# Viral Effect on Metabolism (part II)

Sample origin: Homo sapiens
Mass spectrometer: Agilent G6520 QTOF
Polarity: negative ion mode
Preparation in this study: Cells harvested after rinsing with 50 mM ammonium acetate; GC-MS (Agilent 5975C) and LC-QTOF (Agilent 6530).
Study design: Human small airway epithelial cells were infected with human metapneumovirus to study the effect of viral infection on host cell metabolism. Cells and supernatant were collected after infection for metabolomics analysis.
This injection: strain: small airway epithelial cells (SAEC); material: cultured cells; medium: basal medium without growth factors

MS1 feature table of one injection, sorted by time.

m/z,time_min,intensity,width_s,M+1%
263.045,27.57,1.6e3,8,-
268.155,27.58,1.2e3,63,-
624.404,27.60,1.3e3,12,-
277.057,27.60,1.1e3,11,-
176.929,27.60,1.1e3,53,-
276.222,27.62,1.3e3,7,-
450.309,27.62,1.3e3,33,-
420.254,27.62,1.0e3,6,-
194.982,27.63,1.1e3,24,-
625.390,27.65,1.2e3,29,-
171.102,27.65,1.2e3,16,-
477.320,27.65,1.1e3,17,-
318.148,27.67,1.8e3,105,-
145.036,27.67,1.2e3,7,-
462.281,27.67,1.1e3,40,-
350.110,27.70,1.2e3,40,-
356.994,27.70,1.1e3,49,-
610.350,27.70,1.1e3,28,-
291.101,27.73,1.9e3,81,-
417.268,27.73,1.4e3,72,-
372.113,27.73,1.0e3,48,-
214.913,27.73,1.0e3,28,-
225.075,27.75,1.6e3,24,-
487.279,27.75,1.4e3,19,-
263.101,27.77,1.3e3,18,-
460.306,27.77,1.2e3,9,-
263.041,27.78,1.9e3,14,-
235.108,27.78,1.1e3,17,-
137.936,27.80,1.0e3,29,-
277.055,27.82,1.0e3,30,-
132.997,27.87,2.2e3,190,-
352.090,27.88,1.2e3,6,-
460.309,27.88,1.2e3,8,-
404.228,27.88,1.1e3,13,-
364.236,27.88,1.0e3,25,-
156.949,27.90,2.0e3,13,-
261.057,27.90,1.6e3,46,-
255.023,27.90,1.5e3,24,-
344.996,27.92,1.8e3,62,-
463.291,27.92,1.6e3,31,-
263.104,27.92,1.2e3,8,-
364.238,27.92,1.1e3,7,-
145.033,27.93,1.0e3,18,-
130.995,27.95,1.7e3,81,-
310.904,27.95,1.4e3,9,-
311.169,27.97,1.2e3,62,-
365.243,27.98,1.4e3,9,-
397.136,27.98,1.1e3,33,-
564.342,27.98,1.0e3,52,-
262.074,28.00,1.7e3,144,-
116.999,28.00,1.3e3,29,-
287.099,28.00,1.0e3,19,-
263.101,28.02,1.2e3,27,-
388.133,28.03,1.0e3,94,-
591.330,28.05,1.6e3,6,-
286.050,28.05,1.5e3,7,-
419.251,28.05,1.2e3,10,-
192.904,28.07,1.1e3,87,-
391.243,28.10,1.6e3,75,-
446.276,28.13,1.1e3,10,-
288.910,28.15,1.1e3,33,-
446.269,28.17,1.0e3,23,-
356.993,28.22,1.1e3,42,-
254.020,28.23,1.4e3,11,-
352.091,28.27,1.0e3,12,-
237.091,28.30,1.4e3,127,-
261.127,28.30,1.3e3,57,-
325.186,28.30,1.1e3,21,-
271.081,28.32,2.4e3,156,-
489.296,28.32,1.2e3,34,-
475.300,28.33,1.5e3,27,-
210.923,28.33,1.5e3,22,-
462.280,28.33,1.0e3,7,-
61.989,28.35,2.5e3,150,-
248.049,28.37,1.4e3,23,-
194.985,28.37,1.1e3,13,-
275.106,28.42,2.3e3,194,-
341.029,28.42,1.8e3,95,-
288.910,28.42,1.2e3,38,-
254.023,28.42,1.2e3,10,-
352.092,28.43,1.1e3,23,-
311.168,28.45,1.2e3,63,-
480.970,28.45,1.1e3,34,-
365.244,28.48,1.3e3,5,-
286.047,28.50,1.5e3,108,-
119.136,28.50,1.2e3,47,-
263.042,28.52,2.2e3,57,-
325.182,28.52,1.0e3,8,-
462.286,28.52,1.0e3,7,-
418.247,28.55,1.1e3,4,-
129.092,28.55,1.0e3,70,-
286.100,28.58,1.9e3,12,-
463.286,28.60,1.6e3,40,-
194.982,28.60,1.1e3,43,-
180.993,28.62,2.3e3,167,-
418.251,28.63,1.2e3,29,-
132.013,28.63,1.1e3,13,-
369.102,28.63,1.1e3,10,-
307.014,28.65,1.6e3,13,-
263.102,28.65,1.3e3,15,-
397.137,28.65,1.1e3,66,-
176.930,28.65,1.0e3,70,-
117.000,28.70,1.3e3,74,-
476.321,28.70,1.1e3,16,-
480.969,28.70,1.1e3,23,-
423.091,28.70,1.0e3,34,-
248.052,28.72,1.7e3,19,-
156.947,28.75,1.8e3,10,-
210.923,28.75,1.7e3,20,-
225.079,28.77,2.1e3,127,-
194.938,28.78,2.1e3,43,-
356.994,28.78,1.1e3,75,-
286.102,28.80,2.1e3,98,-
195.035,28.82,1.7e3,63,-
344.998,28.85,2.0e3,9,-
325.185,28.85,1.2e3,21,-
489.292,28.85,1.1e3,13,-
208.935,28.87,2.4e3,153,-
310.901,28.87,1.4e3,29,-
475.299,28.87,1.4e3,55,-
365.247,28.87,1.3e3,13,-
352.085,28.87,1.0e3,19,-
262.071,28.88,1.5e3,10,-
402.994,28.88,1.2e3,114,-
369.100,28.88,1.1e3,34,-
211.064,28.92,1.8e3,155,-
463.292,28.92,1.3e3,16,-
225.076,28.95,1.6e3,7,-
157.123,28.97,3.2e3,195,-
254.022,28.97,1.3e3,79,-
417.265,29.00,1.1e3,20,-
293.176,29.03,1.1e3,26,-
271.083,29.05,2.5e3,72,-
334.143,29.05,1.4e3,56,-
316.064,29.05,1.1e3,57,-
255.026,29.08,1.7e3,59,-
194.936,29.10,1.8e3,14,-
344.992,29.10,1.7e3,7,-
234.048,29.10,1.2e3,108,-
210.923,29.12,1.7e3,15,-
341.032,29.12,1.5e3,9,-
286.046,29.12,1.3e3,11,-
325.184,29.15,1.2e3,15,-
183.007,29.17,1.2e3,67,-
489.300,29.17,1.0e3,12,-
417.267,29.17,1.0e3,49,-
248.049,29.18,1.5e3,27,-
115.076,29.18,1.4e3,131,-
250.031,29.20,1.1e3,17,-
446.270,29.20,1.0e3,34,-
318.148,29.23,1.5e3,84,-
255.023,29.23,1.4e3,12,-
435.279,29.23,1.4e3,16,-
408.279,29.23,1.2e3,55,-
276.049,29.23,1.2e3,85,-
366.052,29.23,1.0e3,40,-
287.099,29.23,1.0e3,13,-
116.072,29.25,1.3e3,78,-
326.021,29.25,1.2e3,65,-
419.248,29.25,1.1e3,16,-
432.262,29.27,1.8e3,45,-
449.285,29.27,1.4e3,23,-
210.923,29.28,1.7e3,20,-
334.143,29.28,1.3e3,19,-
254.138,29.28,1.1e3,41,-
271.026,29.30,2.0e3,20,-
391.240,29.30,1.4e3,14,-
463.292,29.30,1.2e3,12,-
460.292,29.30,1.0e3,33,-
253.215,29.32,2.5e3,14,-
311.170,29.32,1.3e3,21,-
274.053,29.37,2.9e3,172,-
337.235,29.37,2.0e3,158,-
344.991,29.37,1.7e3,10,-
263.101,29.37,1.3e3,47,-
286.912,29.38,2.2e3,155,-
304.169,29.38,1.3e3,81,-
288.911,29.38,1.0e3,27,-
194.937,29.40,1.8e3,34,-
365.249,29.40,1.3e3,8,-
234.924,29.40,1.2e3,77,-
473.287,29.42,1.3e3,42,-
261.124,29.42,1.3e3,16,-
365.256,29.43,1.3e3,16,-
263.041,29.45,2.4e3,39,-
605.998,29.45,1.2e3,96,-
116.999,29.45,1.1e3,34,-
255.026,29.47,1.6e3,22,-
310.903,29.47,1.5e3,46,-
210.927,29.47,1.5e3,19,-
383.121,29.47,1.4e3,61,-
288.911,29.47,1.2e3,30,-
435.277,29.47,1.2e3,35,-
480.973,29.47,1.0e3,11,-
180.992,29.48,2.4e3,27,-
307.012,29.50,2.2e3,152,-
326.022,29.50,1.1e3,23,-
194.057,29.52,1.1e3,39,-
352.037,29.53,1.6e3,148,-
195.034,29.53,1.3e3,19,-
